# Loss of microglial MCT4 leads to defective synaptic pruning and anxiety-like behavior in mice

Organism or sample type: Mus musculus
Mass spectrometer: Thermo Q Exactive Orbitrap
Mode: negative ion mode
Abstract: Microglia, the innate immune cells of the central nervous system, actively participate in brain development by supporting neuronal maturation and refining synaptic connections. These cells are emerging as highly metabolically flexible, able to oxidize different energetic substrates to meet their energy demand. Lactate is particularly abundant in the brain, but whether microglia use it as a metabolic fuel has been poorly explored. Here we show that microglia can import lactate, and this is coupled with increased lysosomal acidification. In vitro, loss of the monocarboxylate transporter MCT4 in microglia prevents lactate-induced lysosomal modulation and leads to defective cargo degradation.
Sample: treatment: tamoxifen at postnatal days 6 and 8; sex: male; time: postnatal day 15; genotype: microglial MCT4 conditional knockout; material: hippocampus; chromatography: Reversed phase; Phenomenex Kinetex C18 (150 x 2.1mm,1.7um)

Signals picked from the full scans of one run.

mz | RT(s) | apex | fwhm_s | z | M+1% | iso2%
67.029 | 134 | 1.2e4 | 10 | - | - | -
148.062 | 134 | 1.1e4 | 13 | - | - | -
158.071 | 134 | 1.0e4 | 20 | - | - | -
347.262 | 134 | 9.8e3 | 32 | - | - | -
215.104 | 134 | 5.1e3 | 5 | - | - | -
241.084 | 134 | 5.1e3 | 8 | - | - | -
197.082 | 134 | 4.9e3 | 12 | - | - | -
143.035 | 135 | 5.0e4 | 8 | - | - | -
170.046 | 135 | 4.5e4 | 10 | - | - | -
156.030 | 135 | 3.6e4 | 4 | - | - | -
174.041 | 135 | 3.3e4 | 7 | - | - | -
130.027 | 135 | 2.7e4 | 11 | - | - | -
182.046 | 135 | 2.5e4 | 8 | - | - | -
172.025 | 135 | 2.2e4 | 7 | - | - | -
198.041 | 135 | 1.9e4 | 4 | - | - | -
188.057 | 135 | 1.8e4 | 13 | - | - | -
144.043 | 135 | 1.6e4 | 4 | - | - | -
160.025 | 135 | 1.6e4 | 7 | - | - | -
151.025 | 135 | 1.5e4 | 13 | - | - | -
158.010 | 135 | 1.3e4 | 4 | - | - | -
177.041 | 135 | 1.2e4 | 9 | - | - | -
169.038 | 135 | 1.0e4 | 13 | - | - | -
212.057 | 135 | 9.7e3 | 4 | - | - | -
152.045 | 135 | 7.4e3 | 19 | - | - | -
149.034 | 135 | 6.4e3 | 7 | - | - | -
131.060 | 135 | 4.8e3 | 18 | - | - | -
119.060 | 136 | 1.0e4 | 23 | - | - | -
158.054 | 136 | 7.3e3 | 16 | - | - | -
439.183 | 136 | 4.5e3 | 6 | - | - | -
109.039 | 137 | 9.8e4 | 19 | - | - | -
883.534 | 137 | 8.6e4 | 4 | 1 | 54 | 16
171.067 | 137 | 5.2e4 | 17 | - | - | -
163.061 | 137 | 3.8e4 | 19 | - | - | -
173.082 | 137 | 2.6e4 | 25 | - | - | -
857.518 | 137 | 2.6e4 | 4 | 1 | 71 | -
161.082 | 137 | 2.6e4 | 17 | - | - | -
138.066 | 137 | 2.5e4 | 20 | - | - | -
96.055 | 137 | 2.4e4 | 17 | - | - | -
134.071 | 137 | 2.0e4 | 16 | - | - | -
160.062 | 137 | 1.8e4 | 16 | - | - | -
177.077 | 137 | 1.7e4 | 15 | - | - | -
185.082 | 137 | 1.7e4 | 22 | - | - | -
188.093 | 137 | 1.5e4 | 13 | - | - | -
227.104 | 137 | 1.4e4 | 4 | - | - | -
210.078 | 137 | 1.2e4 | 23 | - | - | -
183.067 | 137 | 1.2e4 | 27 | - | - | -
252.100 | 137 | 1.0e4 | 16 | - | - | -
237.089 | 137 | 1.0e4 | 16 | - | - | -
521.219 | 137 | 7.3e3 | 12 | - | - | -
266.116 | 137 | 7.3e3 | 15 | - | - | -
204.088 | 137 | 6.8e3 | 18 | - | - | -
545.263 | 137 | 6.8e3 | 25 | - | - | -
160.070 | 137 | 6.8e3 | 11 | - | - | -
164.082 | 137 | 6.6e3 | 16 | - | - | -
230.104 | 137 | 6.6e3 | 9 | - | - | -
389.253 | 137 | 5.8e3 | 17 | - | - | -
238.084 | 137 | 5.7e3 | 15 | - | - | -
193.072 | 137 | 5.5e3 | 11 | - | - | -
117.044 | 137 | 5.4e3 | 9 | - | - | -
187.098 | 137 | 5.3e3 | 7 | - | - | -
139.050 | 137 | 5.1e3 | 17 | - | - | -
226.109 | 137 | 5.0e3 | 6 | - | - | -
456.271 | 137 | 4.1e3 | 4 | - | - | -
121.051 | 138 | 7.7e4 | 17 | 1 | 6 | -
124.050 | 138 | 7.5e4 | 21 | - | - | -
366.221 | 138 | 7.3e4 | 30 | - | - | -
147.066 | 138 | 5.4e4 | 23 | 1 | 8 | -
470.260 | 138 | 5.0e4 | 21 | 1 | 23 | -
341.174 | 138 | 4.7e4 | 22 | - | - | -
186.078 | 138 | 4.1e4 | 17 | 1 | 10 | -
212.093 | 138 | 1.4e4 | 17 | - | - | -
156.056 | 138 | 1.4e4 | 21 | - | - | -
525.200 | 138 | 1.2e4 | 14 | - | - | -
202.073 | 138 | 1.1e4 | 16 | - | - | -
239.105 | 138 | 1.1e4 | 21 | - | - | -
190.072 | 138 | 1.0e4 | 19 | - | - | -
165.077 | 138 | 1.0e4 | 19 | - | - | -
404.291 | 138 | 9.2e3 | 30 | - | - | -
224.093 | 138 | 7.7e3 | 13 | - | - | -
611.329 | 138 | 7.3e3 | 41 | - | - | -
379.243 | 138 | 6.0e3 | 21 | - | - | -
122.071 | 138 | 5.8e3 | 11 | - | - | -
381.260 | 138 | 5.7e3 | 22 | - | - | -
229.084 | 138 | 5.5e3 | 26 | - | - | -
295.228 | 138 | 5.5e3 | 7 | - | - | -
447.236 | 138 | 5.4e3 | 19 | - | - | -
243.100 | 138 | 5.0e3 | 18 | - | - | -
93.044 | 138 | 4.8e3 | 11 | - | - | -
92.032 | 138 | 4.7e3 | 7 | - | - | -
531.248 | 138 | 4.4e3 | 4 | - | - | -
780.518 | 138 | 4.2e3 | 5 | - | - | -
786.507 | 138 | 4.1e3 | 5 | - | - | -
397.254 | 138 | 3.9e3 | 4 | - | - | -
146.071 | 138 | 2.4e4 | 23 | - | - | -
213.089 | 138 | 2.0e4 | 17 | - | - | -
200.093 | 138 | 1.9e4 | 14 | - | - | -
225.089 | 138 | 1.8e4 | 17 | - | - | -
451.291 | 138 | 1.1e4 | 24 | - | - | -
180.033 | 138 | 1.0e4 | 4 | - | - | -
363.184 | 138 | 1.0e4 | 12 | - | - | -
